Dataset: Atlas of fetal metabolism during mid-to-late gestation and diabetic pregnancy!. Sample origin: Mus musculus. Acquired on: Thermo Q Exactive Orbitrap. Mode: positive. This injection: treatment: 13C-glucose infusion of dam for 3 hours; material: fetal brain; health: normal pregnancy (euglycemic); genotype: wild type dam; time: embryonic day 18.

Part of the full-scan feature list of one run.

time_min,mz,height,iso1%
5.31,448.1806,4.8e4,-
5.31,301.0101,3.9e4,-
5.31,278.1333,3.1e4,-
5.31,266.1224,2.9e4,-
5.31,295.1275,2.7e4,-
5.31,279.0283,2.6e4,-
5.31,401.2458,2.2e4,-
5.31,216.0293,1.8e4,-
5.31,249.1072,1.7e4,-
5.31,301.1493,1.4e4,-
5.31,648.1277,1.4e4,-
5.31,437.0410,1.4e4,-
5.31,434.3324,1.3e4,-
5.31,174.0754,1.2e4,-
5.36,212.0594,1.2e5,-
5.36,217.1538,1.1e5,-
5.36,444.1358,1.0e5,-
5.36,212.1310,7.7e4,-
5.36,158.0442,7.6e4,-
5.36,217.0672,7.2e4,-
5.36,197.0526,6.0e4,-
5.36,359.1828,5.1e4,-
5.36,215.1381,3.9e4,-
5.36,244.1168,3.1e4,-
5.36,274.1748,2.7e4,-
5.36,325.1591,2.6e4,-
5.36,238.1274,2.5e4,-
5.36,212.0494,2.4e4,-
5.36,466.1178,2.4e4,-
5.36,186.1231,2.1e4,-
5.36,104.0426,1.8e4,-
5.36,290.2674,1.6e4,-
5.41,212.0860,1.2e5,-
5.41,188.1274,9.0e4,-
5.41,118.0520,7.1e4,-
5.41,216.0971,6.6e4,-
5.41,292.1489,5.0e4,-
5.41,212.1366,4.4e4,-
5.41,174.9972,2.5e4,-
5.41,238.0735,2.4e4,-
5.41,245.0888,2.4e4,-
5.41,230.1012,2.0e4,-
5.41,435.2065,1.9e4,-
5.41,152.0370,1.8e4,-
5.41,391.1801,1.7e4,-
5.41,260.0688,1.6e4,-
5.41,104.0588,1.6e4,-
5.41,215.1019,1.6e4,-
5.41,159.0758,1.3e4,-
5.41,211.8479,1.2e4,-
5.46,204.0859,1.4e5,-
5.46,212.0836,1.4e5,-
5.46,339.1746,4.9e4,-
5.46,398.1649,3.9e4,-
5.46,334.1745,3.2e4,-
5.46,448.0837,2.7e4,-
5.46,500.2943,2.2e4,-
5.46,81.0451,2.1e4,-
5.46,312.1639,1.9e4,-
5.46,230.1128,1.6e4,-
5.46,212.3406,1.2e4,-
5.52,330.1296,1.5e5,-
5.52,212.1044,1.2e5,-
5.52,356.2162,1.0e5,19
5.52,131.0830,8.0e4,-
5.52,155.0098,4.6e4,-
5.52,282.0475,4.2e4,-
5.52,182.1017,3.9e4,-
5.52,177.0862,3.9e4,-
5.52,164.0733,3.6e4,-
5.52,252.0854,3.1e4,-
5.52,196.0961,2.9e4,-
5.52,186.0754,2.7e4,-
5.52,353.1902,2.7e4,-
5.52,172.0362,2.5e4,-
5.52,212.0687,2.4e4,-
5.52,429.2434,2.4e4,-
5.52,260.1956,2.1e4,-
5.52,272.0881,1.5e4,-
5.57,118.0826,1.3e5,-
5.57,130.1252,1.2e5,-
5.57,118.1199,1.1e5,-
5.57,130.0708,1.1e5,-
5.57,244.0788,8.7e4,-
5.57,351.1745,7.2e4,-
5.57,130.0756,7.2e4,-
5.57,212.0727,6.5e4,-
5.57,304.1488,6.2e4,-
5.57,478.1443,5.9e4,-
5.57,130.1069,5.3e4,-
5.57,245.0757,5.0e4,-
5.57,288.2016,4.6e4,-
5.57,212.0529,4.3e4,-
5.57,477.1603,4.2e4,-
5.57,212.1175,4.0e4,-
5.57,130.0945,3.9e4,-
5.57,244.1098,3.7e4,-
5.57,436.1902,3.2e4,-
5.57,130.0995,3.0e4,-
5.57,283.0313,2.7e4,-
5.57,341.0939,2.4e4,-
5.57,130.0734,2.4e4,-
5.57,171.1371,1.7e4,-
5.57,400.1130,1.7e4,-
5.57,188.1023,1.3e4,-
5.62,319.1121,1.3e5,14
5.62,194.1015,1.1e5,-
5.62,300.1903,8.8e4,-
5.62,448.1908,6.6e4,-
5.62,118.1209,5.8e4,-
5.62,378.1311,5.6e4,-
5.62,118.0684,5.4e4,-
5.62,259.1641,5.3e4,-
5.62,364.1695,5.0e4,-
5.62,413.1760,4.6e4,-
5.62,352.1693,3.1e4,-
5.62,162.0495,2.0e4,-
5.62,384.1777,2.0e4,-
5.62,308.0896,1.8e4,-
5.62,233.1487,1.8e4,-
5.62,118.1882,1.4e4,-
5.62,204.0969,1.2e4,-
5.62,482.1532,1.1e4,-
5.68,152.0561,1.7e5,-
5.68,130.0820,1.2e5,-
5.68,130.0684,9.9e4,-
5.68,368.2162,9.1e4,22
5.68,70.0651,8.3e4,-
5.68,152.0675,7.6e4,-
5.68,281.1343,5.4e4,-
5.68,244.1278,5.3e4,-
5.68,235.0915,4.3e4,-
5.68,130.0779,3.9e4,-
5.68,174.0495,3.8e4,-
5.68,212.1138,3.7e4,-
5.68,212.0776,3.1e4,-
5.68,167.0909,2.8e4,-
5.68,323.1615,2.3e4,-
5.68,410.2240,2.2e4,-
5.68,112.0756,2.2e4,-
5.68,252.1177,1.7e4,-
5.68,442.2526,1.4e4,-
5.68,452.3194,1.4e4,-
5.73,130.0458,1.1e5,-
5.73,257.0731,8.2e4,-
5.73,212.0106,7.1e4,-
5.73,786.1607,4.5e4,-
5.73,171.0891,4.1e4,-
5.73,170.1166,2.9e4,-
5.73,174.0380,2.9e4,-
5.73,468.1598,2.3e4,-
5.73,457.1090,1.8e4,-
5.73,142.0970,1.8e4,-
5.73,103.0503,1.7e4,-
5.73,180.0861,1.5e4,-
5.79,116.0360,1.8e5,-
5.79,381.1781,8.1e4,-
5.79,359.1543,7.7e4,-
5.79,240.1078,3.7e4,-
5.79,267.1185,3.6e4,-
5.79,237.1952,3.2e4,-
5.79,350.1536,2.7e4,-
5.79,216.1220,2.5e4,-
5.79,192.1224,1.9e4,-
5.84,273.0470,3.3e4,-
5.84,245.1233,2.7e4,-
5.84,434.1747,2.4e4,-
5.89,248.1229,1.7e5,17
5.89,160.0962,1.5e5,-
5.89,157.0966,9.0e4,-
5.89,160.0339,6.4e4,-
5.89,154.0258,6.1e4,-
5.89,337.1588,5.7e4,-
5.89,211.1044,4.8e4,-
5.89,224.0577,3.0e4,-
5.89,71.0730,2.1e4,-
5.95,116.0604,1.6e5,-
5.95,354.2006,1.3e5,22
5.95,71.0689,9.3e4,-
5.95,123.0438,8.5e4,-
5.95,309.1463,8.1e4,-
5.95,253.1147,5.5e4,-
5.95,203.1018,5.0e4,-
5.95,72.0723,4.5e4,-
5.95,152.0701,4.3e4,-
5.95,227.1377,4.1e4,-
5.95,188.0536,3.6e4,-
5.95,252.0471,3.4e4,-
5.95,155.0421,3.4e4,-
5.95,387.1406,3.0e4,-
5.95,372.0816,2.9e4,-
5.95,183.0776,2.8e4,-
5.95,243.1076,2.7e4,-
5.95,379.1687,2.7e4,-
5.95,241.1146,2.5e4,-
5.95,235.1464,2.3e4,-
5.95,284.1698,2.1e4,-
5.95,228.0524,2.1e4,-
5.95,273.1069,1.9e4,-
6.00,226.0440,1.3e5,-
